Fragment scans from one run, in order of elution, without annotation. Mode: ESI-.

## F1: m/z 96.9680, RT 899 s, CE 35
79.9561 999

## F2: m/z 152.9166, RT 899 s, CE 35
152.9166 999

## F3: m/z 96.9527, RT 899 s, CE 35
79.9561 999

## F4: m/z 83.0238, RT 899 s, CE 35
65.0133 9
83.0238 999

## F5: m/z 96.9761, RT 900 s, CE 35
79.9561 999

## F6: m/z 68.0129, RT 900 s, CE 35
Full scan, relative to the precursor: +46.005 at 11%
50.0024 336
65.9973 28
68.0129 999

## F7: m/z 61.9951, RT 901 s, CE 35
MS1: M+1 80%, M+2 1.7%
61.9871 999
61.9951 250

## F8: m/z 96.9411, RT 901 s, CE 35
79.9561 999

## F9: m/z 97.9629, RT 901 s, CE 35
80.9555 259
80.9602 33
81.9518 86
97.9628 999

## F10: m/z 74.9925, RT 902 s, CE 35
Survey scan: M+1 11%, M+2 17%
59.9660 6
74.9925 999

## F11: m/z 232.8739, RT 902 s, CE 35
96.9588 294
152.9166 999
170.9273 91
232.8740 515

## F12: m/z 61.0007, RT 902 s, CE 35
60.9918 999

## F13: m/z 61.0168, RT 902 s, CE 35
60.9918 999

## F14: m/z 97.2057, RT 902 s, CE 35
79.9561 999

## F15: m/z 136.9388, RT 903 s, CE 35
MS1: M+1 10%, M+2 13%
136.9390 999

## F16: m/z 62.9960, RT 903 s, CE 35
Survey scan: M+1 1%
62.9961 999

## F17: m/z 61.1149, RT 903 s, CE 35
60.9919 999

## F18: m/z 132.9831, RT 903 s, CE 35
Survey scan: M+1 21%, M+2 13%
65.0132 57
67.0288 11
71.0125 29
74.9895 26
74.9925 82
83.0636 9
91.0289 44
92.0241 17
92.0322 24
93.0000 133
106.0397 40
109.1410 9
115.0025 58
132.9831 999

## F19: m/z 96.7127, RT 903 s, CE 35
79.9560 999

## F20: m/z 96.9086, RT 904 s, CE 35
79.9561 999

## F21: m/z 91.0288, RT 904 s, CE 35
50.0024 190
54.8998 22
59.9072 22
59.9661 66
64.0180 56
65.0133 41
70.0526 24
73.0899 24
74.9895 433
91.0289 999

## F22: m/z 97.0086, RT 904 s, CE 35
79.9561 999

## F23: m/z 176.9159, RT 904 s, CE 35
96.9588 999
136.9389 162

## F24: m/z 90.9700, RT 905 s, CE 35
50.0024 49
59.9660 11
74.9895 104
90.9701 999

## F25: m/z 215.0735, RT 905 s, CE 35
64.9690 11
65.9570 98
65.9654 16
66.9648 210
92.0493 24
93.0527 36
128.9852 14
138.0386 31
139.0419 18
142.9962 27
143.9998 55
144.0081 50
147.0999 79
149.1156 122
158.0073 15
159.0106 20
171.0191 8
215.0737 999

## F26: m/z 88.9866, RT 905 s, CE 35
59.0125 99
60.9919 999
62.0024 72
69.0662 68
88.9868 663

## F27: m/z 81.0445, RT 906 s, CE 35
64.0180 42
65.0133 179
78.9578 21
81.0445 999

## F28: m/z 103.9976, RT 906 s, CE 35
52.7290 67
56.7420 59
59.4759 73
60.0078 999
61.5707 72
63.0632 72
63.1533 71
69.2480 63
89.1723 63

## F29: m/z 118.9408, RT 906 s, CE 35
95.9510 300
118.9409 999

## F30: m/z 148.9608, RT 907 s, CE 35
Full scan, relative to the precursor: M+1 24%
74.9926 551
87.0075 28
106.0399 62
148.9609 999

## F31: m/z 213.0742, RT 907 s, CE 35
63.9612 90
64.9690 207
65.9684 16
92.0494 31
93.0527 35
136.0428 26
137.0462 16
141.0006 36
142.0042 43
146.0968 9
147.0999 69
148.1122 15
149.1155 113
156.0114 15
157.0151 22
213.0780 999

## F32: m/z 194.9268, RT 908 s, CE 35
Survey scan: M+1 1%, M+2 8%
96.9589 999
136.9391 56
194.9298 55

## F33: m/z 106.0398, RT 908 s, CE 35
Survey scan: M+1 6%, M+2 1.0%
64.0180 121
65.0133 160
79.0289 11
106.0398 999

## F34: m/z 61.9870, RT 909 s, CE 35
61.9871 999
61.9951 237

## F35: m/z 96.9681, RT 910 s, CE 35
79.9561 999

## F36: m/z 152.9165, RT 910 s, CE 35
152.9166 999
152.9700 10
152.9822 6

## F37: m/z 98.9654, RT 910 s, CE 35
81.9519 999

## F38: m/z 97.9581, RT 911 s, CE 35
80.9555 47
81.9519 13
97.9582 999

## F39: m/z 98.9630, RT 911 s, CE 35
81.9519 236
98.9628 999

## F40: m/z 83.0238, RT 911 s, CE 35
65.0133 12
66.9580 7
83.0238 999

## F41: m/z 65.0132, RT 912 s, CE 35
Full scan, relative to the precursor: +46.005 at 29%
64.0054 23
64.9690 8
65.0132 999

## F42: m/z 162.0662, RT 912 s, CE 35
65.0132 95
65.9972 48
66.0085 41
81.0445 67
82.0398 335
95.0601 69
120.0431 75
120.0555 119
121.0400 149
121.0508 999
122.0349 41
136.0506 270
146.0350 81

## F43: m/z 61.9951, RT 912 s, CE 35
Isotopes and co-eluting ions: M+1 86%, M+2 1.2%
61.9871 999
61.9951 233

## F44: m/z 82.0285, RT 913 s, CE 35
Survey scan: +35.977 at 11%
64.0181 47
65.9956 23
65.9972 97
66.0086 67
82.0286 999

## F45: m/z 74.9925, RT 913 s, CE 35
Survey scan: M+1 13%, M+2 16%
74.9925 999

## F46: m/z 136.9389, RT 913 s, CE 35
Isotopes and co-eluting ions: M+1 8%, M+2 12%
136.8620 6
136.9390 999

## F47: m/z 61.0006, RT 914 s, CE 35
60.9919 999

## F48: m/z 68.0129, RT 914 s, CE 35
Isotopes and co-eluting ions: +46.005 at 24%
50.0024 425
65.9973 32
68.0129 999

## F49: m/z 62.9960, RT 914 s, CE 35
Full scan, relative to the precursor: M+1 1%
62.9961 999

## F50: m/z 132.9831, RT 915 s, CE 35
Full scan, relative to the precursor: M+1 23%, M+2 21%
65.0133 27
67.0290 7
71.0126 13
74.9925 81
82.0398 10
82.0477 5
91.0290 25
92.0322 7
93.0001 55
106.0399 23
115.0025 23
132.9832 999

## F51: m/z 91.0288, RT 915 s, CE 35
50.0024 206
59.9661 46
65.8946 30
74.9895 418
84.0935 29
91.0289 999

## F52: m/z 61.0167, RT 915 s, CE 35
60.9918 999

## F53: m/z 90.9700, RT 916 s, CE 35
50.0024 37
64.0180 9
74.9895 97
78.0904 6
86.0868 8
90.9701 999

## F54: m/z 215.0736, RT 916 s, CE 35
65.9570 100
66.9648 215
92.0493 26
93.0527 33
128.9853 13
136.9389 14
138.0385 34
139.0419 20
142.9963 41
143.9997 56
144.0081 52
147.0997 76
148.9609 33
149.1155 131
158.0072 15
159.0108 21
171.0192 14
215.0735 999

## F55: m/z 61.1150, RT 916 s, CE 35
60.9919 999

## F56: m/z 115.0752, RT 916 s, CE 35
59.0128 46
71.0126 101
71.0491 163
73.0395 170
74.9924 219
97.0283 43
115.0752 999

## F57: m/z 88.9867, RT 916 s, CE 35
59.0126 242
60.0007 168
60.9919 999
62.0023 182
69.9035 128
74.9925 180
88.9867 428

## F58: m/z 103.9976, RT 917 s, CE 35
54.3764 90
58.7216 76
60.0079 999
64.1144 82
72.2479 98
74.3146 82
75.4458 92
86.5699 83
90.8587 84
93.7227 83
95.4127 78
102.3116 79

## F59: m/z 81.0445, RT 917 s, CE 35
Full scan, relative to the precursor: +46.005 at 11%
64.0181 45
65.0133 161
78.9578 22
81.0445 999

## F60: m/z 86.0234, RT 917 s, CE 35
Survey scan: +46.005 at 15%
52.2337 96
52.3863 90
63.7828 100
63.7851 112
66.4662 95
68.6924 116
69.3196 100
72.3142 129
72.3516 104
74.7834 124
75.6273 98
79.7949 100
86.0234 999

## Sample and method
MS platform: Q Exactive
Time: 96 hours
Latitude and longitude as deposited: 48.15 N, 123.01 W
Setting: Puget Sound seawater, 8 m depth, summer
Dose: 90 nM
Method: HILIC negative mode DDA
Treatment: 13C7,15N-labelled homarine
Material: marine particulate matter on filter
Data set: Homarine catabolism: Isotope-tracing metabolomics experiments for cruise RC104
